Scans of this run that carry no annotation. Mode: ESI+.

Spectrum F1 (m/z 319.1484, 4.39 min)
319.1508/100,
129.0889/11,
121.1013/10,
163.0346/10,
241.1125/9,
203.0604/9,
163.0817/9,
227.1064/9,
275.9256/9,
309.0534/9,
275.0902/8,
217.1881/8,
95.0476/7,
150.0480/7,
159.1160/7,
125.0258/7,
151.1107/7,
154.9307/7,
175.1047/7,
263.0835/7,
237.0007/7,
237.1004/7,
262.9982/7,
273.1146/7,
123.0810/6,
145.0994/6,
276.9255/6,
291.1478/6,
304.1453/6,
98.0921/6,
169.1234/6,
248.9377/6,
295.8791/6,
317.1588/6,
151.0709/5,
179.0023/5

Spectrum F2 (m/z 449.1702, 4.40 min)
133.0647/100,
447.2666/35,
413.3096/29,
378.1121/28,
187.1428/24,
142.0803/23,
391.2101/23,
297.1347/21,
413.2424/21,
446.2628/21,
447.3033/20,
185.1360/19,
291.1958/19,
351.2055/19,
447.2307/19,
246.0089/19,
309.0246/19,
339.2198/18,
279.0157/17,
357.2287/17,
211.0767/17,
401.0652/17,
409.2228/16,
256.9409/16,
172.9498/15,
254.2214/15,
149.1282/15,
299.0928/15,
321.0819/15,
419.2574/15,
437.2199/15,
143.0896/14,
153.0855/14,
233.1125/14,
302.1797/14,
327.2665/14

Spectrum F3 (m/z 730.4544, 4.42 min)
730.4556/100,
605.3655/23,
313.1924/9,
480.2894/7,
481.2931/7,
314.1926/6,
728.4341/6,
478.2648/5,
164.1080/5,
606.3757/5,
481.6795/4,
183.0972/4,
348.1731/4,
225.1366/4,
418.2423/3,
385.1347/3,
135.0843/3,
483.2795/3,
143.0719/3,
364.2033/3,
404.0685/3,
420.2625/3,
337.1143/3,
479.2780/3,
532.3384/3,
290.2154/3,
343.1233/3,
347.2419/3,
464.2372/3,
264.1250/2,
276.1201/2,
399.1169/2,
432.1653/2,
607.3637/2,
639.2709/2,
121.0988/2

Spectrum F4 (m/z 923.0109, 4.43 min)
923.0116/100,
789.9910/43,
677.9772/32,
247.9333/16,
565.9597/14,
321.9302/13,
453.9514/10,
250.9092/8,
545.9517/7,
319.9374/6,
678.9724/6,
790.9904/6,
175.9867/6,
657.9692/5,
229.9233/5,
454.9366/4,
341.9309/4,
246.9219/4,
339.9428/4,
268.9172/3,
563.9693/3,
431.9494/3,
320.9241/3,
433.9447/3,
249.9292/3,
769.9841/3,
256.9626/3,
259.9334/3,
675.9664/3,
299.9255/3,
236.9590/3,
523.9540/3,
807.9906/3,
227.9259/3,
677.9202/3,
613.2116/2

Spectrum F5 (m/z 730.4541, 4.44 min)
730.4532/100,
605.3762/28,
480.2896/13,
606.3829/10,
481.2908/7,
313.1916/7,
728.4356/7,
397.2725/6,
291.1577/6,
479.2800/6,
398.2436/6,
314.1916/6,
105.0344/5,
728.3916/5,
372.8755/5,
181.0926/5,
465.0506/5,
337.1058/5,
407.2458/5,
711.0745/5,
339.2077/5,
469.2310/5,
557.6630/5,
607.3835/4,
554.1986/4,
135.0797/4,
147.0477/4,
360.0957/4,
376.2104/4,
423.2497/4,
704.1526/4,
281.0058/4,
399.2578/4,
601.9687/4,
305.1827/4,
536.2905/4

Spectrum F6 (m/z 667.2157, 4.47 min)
353.0988/100,
337.1046/45,
354.1044/23,
338.1077/10

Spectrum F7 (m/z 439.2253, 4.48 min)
439.2303/100,
437.3058/17,
437.2634/7,
233.0835/7,
267.2283/6,
113.0628/5,
434.1542/5,
395.1908/4,
293.1254/4,
77.0285/4,
95.0527/4,
301.1693/4,
393.7014/4,
160.0128/4,
355.2476/4,
377.1478/4,
217.0926/4,
245.1433/3,
225.1306/3,
136.1105/3,
201.1660/3,
227.1759/3,
245.0983/3,
197.0113/3,
266.8686/3,
270.1136/3,
147.0445/3,
173.1358/3,
205.1016/3,
277.1937/3,
353.1099/3,
151.1107/3,
199.0664/3,
204.1435/3,
207.1155/3,
247.0858/3

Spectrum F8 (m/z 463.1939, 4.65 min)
463.1949/100,
347.1071/14,
461.2464/8,
131.0961/5,
394.3769/5,
407.2491/5,
137.1000/4,
257.1519/4,
347.0356/4,
397.0893/4,
355.2053/4,
110.1049/4,
167.0041/4,
373.2873/4,
388.7972/4,
135.1182/4,
149.0558/4,
218.9889/4,
227.1021/4,
283.1485/4,
274.8889/4,
349.1106/4,
381.2059/4,
214.0595/3,
338.1646/3,
338.0485/3,
249.1157/3,
341.1661/3,
384.2772/3,
415.8758/3,
430.6877/3,
189.1161/3,
242.1040/3,
270.0744/3,
276.2005/3,
328.1174/3

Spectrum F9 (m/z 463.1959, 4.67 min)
463.1949/100,
195.1341/7,
255.1532/5,
443.3083/4,
243.0791/4,
180.1061/4,
227.1281/4,
235.1683/3,
461.2749/3,
85.0656/3,
297.1994/3,
428.2786/3,
444.3226/3,
408.2162/3,
347.1040/3,
151.0842/3,
184.1179/3,
245.1459/3,
293.1215/3,
362.8285/3,
155.1132/3,
263.1378/3,
348.1183/3,
369.7437/3,
388.1763/3,
451.1759/3,
383.1675/3,
442.0579/3,
141.0734/2,
185.1207/2,
221.1466/2,
296.0586/2,
332.7983/2,
393.3274/2,
427.3078/2,
149.0604/2

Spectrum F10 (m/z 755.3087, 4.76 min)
755.3110/100,
695.3004/18,
196.1236/8,
365.1330/8,
635.2637/7,
253.1614/6,
575.2582/6,
511.2784/6,
413.2699/5,
211.1613/5,
679.1416/5,
534.4274/5,
135.0853/4,
305.1182/4,
207.1374/4,
366.1411/4,
719.0880/4,
86.0951/4,
139.0793/4,
456.7440/4,
606.1729/4,
335.2159/4,
337.0914/4,
457.5173/4,
167.0735/4,
696.2665/4,
696.3826/4,
193.1056/4,
217.1256/4,
637.3125/4,
697.3187/4,
724.7279/4,
260.0588/4,
593.6776/4,
169.0186/4,
208.1420/4

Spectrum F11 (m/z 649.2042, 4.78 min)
337.1051/100,
338.1094/18,
335.0885/13,
336.0910/3,
365.1420/3

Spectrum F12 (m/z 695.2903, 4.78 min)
695.2889/100,
635.2687/24,
575.2498/24,
377.1754/16,
221.1225/15,
337.1071/15,
381.1257/14,
395.1862/12,
501.2115/12,
664.7817/12,
451.0995/11,
211.0992/11,
277.1166/10,
306.1193/10,
365.1276/10,
407.2838/10,
383.2253/10,
281.0836/9,
338.1011/9,
566.5043/9,
184.0732/9,
359.1775/9,
379.1465/9,
687.3384/9,
115.0564/9,
467.2515/9,
180.1035/9,
301.0961/9,
522.2162/9,
115.8936/8,
426.9651/8,
486.6960/8,
595.1119/8,
669.8347/8,
676.0623/8,
693.3531/8

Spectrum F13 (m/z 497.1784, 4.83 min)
497.1827/100,
495.1975/17,
381.0954/15,
261.1007/14,
495.2790/13,
179.1435/11,
475.1557/11,
463.3583/10,
401.1701/9,
332.1297/9,
135.0767/9,
198.0210/8,
238.1407/8,
260.1731/8,
125.0584/8,
133.0998/8,
300.6739/7,
463.3067/7,
178.1267/7,
262.1136/7,
307.2690/7,
429.8055/7,
449.2634/7,
189.1126/7,
191.1765/7,
203.0565/7,
210.1559/7,
219.0652/7,
275.1835/7,
415.0678/7,
187.1601/6,
188.0630/6,
414.1961/6,
495.2418/6,
167.0737/6,
257.2330/6

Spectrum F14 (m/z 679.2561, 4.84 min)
365.1374/100,
337.1056/64,
366.1380/33,
338.1118/14,
367.1565/5,
227.1304/4,
243.1003/4,
367.2128/4,
519.1632/4,
103.0608/4,
337.0690/3,
233.1500/3,
111.0814/3,
385.1948/3,
250.1188/3,
251.0814/3,
335.2114/3,
552.7404/3,
609.3585/3

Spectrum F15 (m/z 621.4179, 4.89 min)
621.4189/100,
337.1092/7,
307.0974/6,
619.3806/4,
308.1067/3,
447.2928/3,
309.1591/2,
338.1104/2,
349.0597/2,
619.3442/2,
371.2594/2,
475.2705/2,
135.0431/2,
306.1213/2,
431.3127/2,
501.1940/2,
209.1558/2,
313.1546/2,
619.8356/2,
81.0353/2,
266.9615/2,
305.1221/2,
339.2218/2,
125.1007/1,
127.0373/1,
303.2139/1,
555.1762/1,
619.2558/1,
120.0795/1,
232.0954/1,
304.1297/1,
574.0402/1,
601.3626/1,
247.9380/1,
435.0557/1,
452.2635/1

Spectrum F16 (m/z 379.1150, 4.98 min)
379.1175/100,
308.1812/9,
202.0764/8,
253.1151/8,
339.6847/8,
284.1982/8,
331.0929/8,
377.2349/7,
196.1363/6,
144.0143/6,
235.0596/6,
199.1505/6,
285.1003/6,
202.1091/6,
211.1375/6,
319.1356/5,
377.1748/5,
227.0521/5,
332.1021/5,
89.0568/5,
300.1342/5,
334.0962/5,
362.2743/5,
98.9653/4,
143.0881/4,
291.0652/4,
332.1736/4,
219.1636/4,
125.0222/4,
215.1750/4

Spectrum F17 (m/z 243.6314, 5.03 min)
232.1242/100,
85.1003/46,
214.1011/40,
201.0981/35,
210.1266/35,
154.0685/33,
109.1036/30,
149.0539/30,
110.9931/28,
210.0750/27,
222.1101/26,
231.0686/26,
181.0398/25,
202.1378/25,
167.0155/23,
204.1048/23,
183.1053/22,
162.1395/20,
224.1145/20,
190.9682/18,
189.1617/16

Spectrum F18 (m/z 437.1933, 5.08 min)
435.2626/100,
162.0946/86,
334.0899/84,
399.1182/71,
162.1351/69,
140.0777/65,
89.0577/55,
262.1829/53,
280.2652/51,
303.8933/51,
413.0420/51,
413.1152/51,
133.0866/49,
284.2113/49,
197.1251/47,
263.0816/47,
303.1205/47,
306.9452/47,
362.2368/47,
107.0472/45,
109.1005/45,
261.1279/43,
313.1677/43,
406.2560/43,
105.0365/41,
195.1386/41,
271.2056/41,
121.0832/39,
306.1807/39,
418.3239/39,
161.1259/37,
227.1236/37,
243.0824/37,
259.0009/37,
319.1275/37,
355.2486/37

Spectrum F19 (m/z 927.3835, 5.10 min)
927.3819/100,
923.0112/64,
924.0147/28,
867.3599/18,
205.0995/7,
305.1910/7,
807.3415/7,
925.0307/7,
678.9833/7,
790.9880/6,
131.0865/6,
207.1251/5,
247.9332/5,
627.2707/5,
246.9258/4,
922.0225/4,
922.8820/4,
868.3594/4,
922.9254/4,
321.9295/4,
365.2120/4,
447.2133/4,
545.9639/3,
567.2476/3,
181.0987/3,
716.5184/3,
453.9570/3,
454.0527/3,
628.2786/3,
869.3694/3,
229.9212/3,
747.3375/3,
138.0289/3,
189.0746/3,
337.1003/3,
771.6479/3

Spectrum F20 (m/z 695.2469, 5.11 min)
381.1332/100,
382.1324/14,
337.1057/13,
338.1098/5,
693.4115/4,
335.2155/4,
337.0387/4,
693.3524/4,
383.1382/4,
448.7560/3

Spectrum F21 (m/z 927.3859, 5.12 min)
927.3854/100,
923.0164/54,
924.0201/20,
867.3605/14,
807.3455/10,
868.3680/9,
365.2105/9,
678.9816/8,
790.9963/7,
247.9312/6,
454.9542/5,
808.3539/5,
507.2291/5,
317.9322/4,
628.3022/4,
923.4446/4,
250.9187/4,
566.9846/4,
687.2949/4,
167.0856/4,
193.1032/4,
567.2709/4,
246.9206/4,
305.1916/4,
925.0185/4,
232.9187/4,
627.2761/4,
751.0670/3,
207.1193/3,
375.9149/3,
789.9927/3,
922.9067/3,
747.3175/3,
376.1472/3,
213.1299/3,
300.9373/3

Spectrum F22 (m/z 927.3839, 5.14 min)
927.3829/100,
923.0107/64,
924.0070/17,
867.3687/14,
868.3623/12,
807.3461/8,
925.0249/8,
566.9692/6,
687.3030/5,
627.2701/5,
688.3071/5,
305.1909/5,
747.3164/5,
449.2215/5,
365.2144/4,
678.9899/4,
567.2623/4,
181.1030/4,
166.0212/4,
313.1672/3,
218.1151/3,
565.9547/3,
247.1465/3,
790.9948/3,
229.9113/3,
275.1342/3,
306.8487/3,
321.9326/3,
808.3354/3,
159.1161/3,
187.1136/3,
227.1381/3,
322.9447/3,
554.3485/3,
922.0099/3,
924.9791/3

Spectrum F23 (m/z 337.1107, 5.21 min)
335.2191/100,
269.1442/6,
273.2893/5,
116.9672/5,
121.1015/5,
97.9303/5,
257.1088/4,
143.0696/4,
156.0925/4,
334.0857/4,
285.9161/4,
303.2175/4,
192.1465/4,
243.9241/4,
267.0388/4,
220.1668/4,
294.8556/4,
335.1069/4,
208.1021/4,
319.2590/4

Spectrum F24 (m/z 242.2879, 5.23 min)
242.2851/100,
85.1021/11,
152.1571/6,
99.0447/6,
226.1804/6,
200.0709/5,
125.0975/5,
81.0738/4,
83.0838/4,
105.0298/4,
133.1032/4,
173.1169/4,
240.7402/3

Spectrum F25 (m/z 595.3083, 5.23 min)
595.3066/100,
593.3188/20,
555.8964/18,
592.4047/13,
311.1239/13,
382.1305/12,
375.2175/11,
552.2960/11,
265.1361/10,
254.0620/9,
575.4258/9,
131.0847/8,
335.2160/8,
592.9913/8,
127.0726/8,
477.4586/8,
407.2093/8,
296.0938/7,
346.9854/7,
163.0797/7,
122.0310/7,
261.1144/7,
510.3641/7,
85.0609/7,
241.1590/7,
155.0161/6,
217.1446/6,
269.1243/6,
355.1808/6,
363.1664/6,
415.1031/6,
499.4872/6,
563.3393/6,
203.1203/6,
275.1960/6,
333.0716/6

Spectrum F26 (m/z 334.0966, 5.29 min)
149.0598/100,
334.0974/20,
150.0632/14,
105.0335/11

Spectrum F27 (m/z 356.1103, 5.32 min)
149.0606/100,
356.1120/40,
105.0340/25,
197.0143/6,
311.0790/6,
217.0596/5,
208.0558/4,
285.0615/3

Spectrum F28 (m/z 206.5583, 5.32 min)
105.0342/100,
197.0117/62,
179.0030/44,
204.0531/23,
195.0092/12,
165.1119/12,
166.0951/12,
148.0874/12,
77.0359/10,
95.0513/10,
106.0371/10,
160.9900/9,
200.9834/9,
182.9849/6,
109.1002/5,
124.0869/5,
168.9913/5,
83.0858/5

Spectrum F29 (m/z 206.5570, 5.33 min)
105.0331/100,
195.0520/26,
197.0137/25,
150.9843/16,
165.1118/12,
166.1004/11,
179.0047/10,
83.0649/9,
106.0376/8,
148.0876/7,
95.0543/6,
102.9725/5,
135.1111/4,
182.9686/4,
77.0364/4,
198.0534/4,
124.0874/4,
177.0031/4,
143.0301/3,
150.0588/3

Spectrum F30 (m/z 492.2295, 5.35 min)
334.0977/100,
149.0598/23,
475.1066/12,
335.0985/12,
105.0340/7,
197.0119/7,
215.0246/5,
160.9911/5,
184.0737/4,
389.0905/4,
371.0826/3

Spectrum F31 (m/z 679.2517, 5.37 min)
365.1353/100,
337.1055/44,
366.1395/24,
338.1065/12,
677.4407/5,
339.1135/4

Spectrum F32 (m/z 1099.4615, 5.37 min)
1099.4611/100,
1039.4336/20,
739.3208/13,
979.4196/11,
859.3792/10,
800.3254/10,
337.1010/9,
920.3786/8,
357.2245/7,
165.0726/7,
861.3344/7,
252.2679/7,
740.3407/7,
259.1501/7,
859.4236/7,
759.3109/7,
790.3629/7,
799.3496/7,
272.8339/6,
619.2874/6,
909.1163/6,
828.4537/6,
980.3956/6,
980.4420/6,
287.1826/6,
166.0800/6,
168.0919/6,
859.9166/5,
1040.4846/5,
952.6789/5,
321.7777/5,
919.3685/5,
1040.4320/5,
122.0746/5,
679.3129/5,
587.3375/5

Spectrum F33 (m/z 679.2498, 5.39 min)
365.1367/100,
337.1048/58,
366.1390/30,
338.1064/14,
367.1534/5,
677.4519/4,
363.1211/4

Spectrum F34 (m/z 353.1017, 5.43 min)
233.0794/100,
353.1017/71,
234.0812/10

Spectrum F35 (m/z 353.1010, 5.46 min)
233.0783/100,
353.1023/57,
234.0836/12,
95.0890/4

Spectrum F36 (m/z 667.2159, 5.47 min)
337.1049/100,
338.1086/23,
373.2305/13,
339.2504/11,
355.2182/7,
353.0962/6,
233.0814/4,
337.0433/4,
391.2332/3

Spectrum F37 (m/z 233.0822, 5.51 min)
233.0795/100,
101.0230/21,
102.0284/10,
199.0877/7,
209.0538/6,
216.0293/6,
160.9843/6,
143.9310/5,
228.9588/5,
154.8461/5,
105.0304/4,
167.9518/4,
168.9836/4,
86.0995/4,
197.0157/4,
150.0527/3,
188.9254/3,
158.9354/3,
163.0741/3,
207.0600/3

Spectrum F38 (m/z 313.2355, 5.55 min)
149.0592/100,
313.2343/59,
293.2120/25,
294.2127/6,
253.1375/6,
105.0331/6,
123.0796/3,
249.0670/3

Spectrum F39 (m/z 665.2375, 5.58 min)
351.1210/100,
337.1032/54,
352.1267/21,
338.1055/8

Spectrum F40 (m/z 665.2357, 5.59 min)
351.1212/100,
337.1055/85,
352.1228/22,
338.1088/18,
339.1104/3,
353.1247/3

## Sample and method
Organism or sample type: Homo sapiens
MS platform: maXis
Study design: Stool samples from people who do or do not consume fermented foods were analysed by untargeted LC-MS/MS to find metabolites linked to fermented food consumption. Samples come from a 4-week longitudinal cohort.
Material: feces
Title: Danone fermentation study
MassIVE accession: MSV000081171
